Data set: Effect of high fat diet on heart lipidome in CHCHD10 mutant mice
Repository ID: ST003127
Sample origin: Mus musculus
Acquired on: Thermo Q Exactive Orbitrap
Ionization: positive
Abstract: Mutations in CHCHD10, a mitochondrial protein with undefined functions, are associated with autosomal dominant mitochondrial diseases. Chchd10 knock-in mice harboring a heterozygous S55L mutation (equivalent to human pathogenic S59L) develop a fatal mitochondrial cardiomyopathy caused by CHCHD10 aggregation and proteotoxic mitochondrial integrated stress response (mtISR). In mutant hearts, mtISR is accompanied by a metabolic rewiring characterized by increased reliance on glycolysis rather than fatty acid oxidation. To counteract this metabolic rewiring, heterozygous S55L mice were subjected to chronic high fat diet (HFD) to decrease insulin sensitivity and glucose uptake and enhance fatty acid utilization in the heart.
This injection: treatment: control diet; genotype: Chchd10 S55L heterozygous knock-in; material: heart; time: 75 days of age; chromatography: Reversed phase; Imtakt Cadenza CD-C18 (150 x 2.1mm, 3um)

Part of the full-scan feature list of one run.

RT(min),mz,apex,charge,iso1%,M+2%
1.89,369.2126,1.1e6,-,-,-
1.91,371.0356,2.4e6,1,9,-
1.91,370.0516,9.0e5,1,14,-
1.91,543.1313,7.5e5,-,-,-
1.91,265.1112,6.7e5,-,-,-
1.91,332.1632,4.6e5,-,-,-
1.91,409.2706,3.9e5,-,-,-
1.91,392.0332,3.1e5,-,-,-
1.91,283.0183,2.6e5,-,-,-
1.92,449.1165,3.4e6,-,-,-
1.92,387.0094,3.1e6,1,11,8
1.92,359.1028,2.2e6,-,-,-
1.92,433.1427,2.1e6,-,-,-
1.92,401.1134,1.7e6,1,14,-
1.92,408.9913,1.5e6,-,-,-
1.92,368.0283,1.4e6,-,-,-
1.92,386.0255,1.3e6,-,-,-
1.92,424.9652,1.1e6,-,-,-
1.92,365.2274,6.8e5,-,-,-
1.92,405.9837,5.8e5,-,-,-
1.92,365.1047,5.2e5,-,-,-
1.92,323.2172,5.2e5,-,-,-
1.92,353.1190,4.7e5,-,-,-
1.92,408.0074,4.7e5,-,-,-
1.92,393.0174,4.4e5,-,-,-
1.92,464.1162,4.3e5,-,-,-
1.92,261.1261,4.3e5,-,-,-
1.92,286.1047,4.2e5,-,-,-
1.92,258.8988,3.9e5,-,-,-
1.92,337.1444,3.7e5,-,-,-
1.92,352.0543,3.6e5,-,-,-
1.92,423.9811,3.2e5,-,-,-
1.92,303.1367,2.8e5,-,-,-
1.92,300.1199,2.6e5,-,-,-
1.92,300.0837,2.6e5,-,-,-
1.94,346.0463,2.4e6,1,10,13
1.94,267.1099,2.2e6,1,11,-
1.94,443.0616,1.3e6,-,-,-
1.94,459.0357,1.1e6,-,-,-
1.94,397.0589,1.0e6,-,-,-
1.94,323.0834,8.9e5,-,-,-
1.94,339.0106,8.1e5,-,-,-
1.94,307.1094,6.4e5,-,-,-
1.94,392.9496,6.2e5,-,-,-
1.94,274.8726,5.9e5,-,-,-
1.94,384.0022,5.9e5,-,-,-
1.94,411.1607,5.5e5,-,-,-
1.94,439.0691,5.3e5,-,-,-
1.94,534.0064,5.1e5,-,-,-
1.94,438.1786,4.9e5,-,-,-
1.94,275.8657,4.7e5,-,-,-
1.94,307.2221,4.6e5,-,-,-
1.94,353.8820,4.5e5,-,-,-
1.94,259.8918,4.5e5,-,-,-
1.94,423.0953,4.4e5,-,-,-
1.94,381.0854,4.4e5,-,-,-
1.94,264.8438,4.1e5,-,-,-
1.94,454.1527,4.0e5,-,-,-
1.94,390.0102,4.0e5,-,-,-
1.94,385.9580,3.9e5,-,-,-
1.94,339.0576,3.7e5,-,-,-
1.94,571.9614,3.4e5,-,-,-
1.94,345.0654,3.4e5,-,-,-
1.94,265.2115,3.2e5,-,-,-
1.94,361.0391,3.0e5,-,-,-
1.94,390.2591,3.0e5,-,-,-
1.94,320.9742,2.9e5,-,-,-
1.94,407.2381,2.9e5,-,-,-
1.94,402.0203,2.7e5,-,-,-
1.94,427.0878,2.6e5,-,-,-
1.96,262.1644,5.0e6,1,14,-
1.96,285.1275,2.4e6,1,5,-
1.96,332.9556,2.3e6,-,-,-
1.96,317.0286,1.7e6,-,-,-
1.96,330.0723,1.7e6,1,13,-
1.96,448.0979,1.3e6,-,-,-
1.96,354.9842,1.3e6,-,-,-
1.96,332.2536,1.1e6,1,22,-
1.96,333.0024,1.1e6,-,-,-
1.96,479.9988,8.3e5,-,-,-
1.96,416.1968,8.0e5,-,-,-
1.96,408.9236,8.0e5,-,-,-
1.96,310.9738,7.9e5,-,-,-
1.96,369.9841,7.9e5,-,-,-
1.96,432.1706,7.8e5,-,-,-
1.96,422.8619,7.2e5,-,-,-
1.96,406.8878,7.1e5,-,-,-
1.96,269.9205,7.1e5,-,-,-
1.96,370.9683,7.0e5,-,-,-
1.96,464.0249,6.7e5,-,-,-
1.96,337.9078,6.6e5,-,-,-
1.96,381.0781,6.5e5,-,-,-
1.96,309.0941,6.1e5,-,-,-
1.96,285.8944,5.7e5,-,-,-
1.96,370.9583,5.3e5,-,-,-
1.96,497.9232,5.2e5,-,-,-
1.96,386.9418,5.0e5,-,-,-
1.96,496.0503,5.0e5,-,-,-
1.96,354.0101,4.8e5,-,-,-
1.96,301.1014,4.7e5,-,-,-
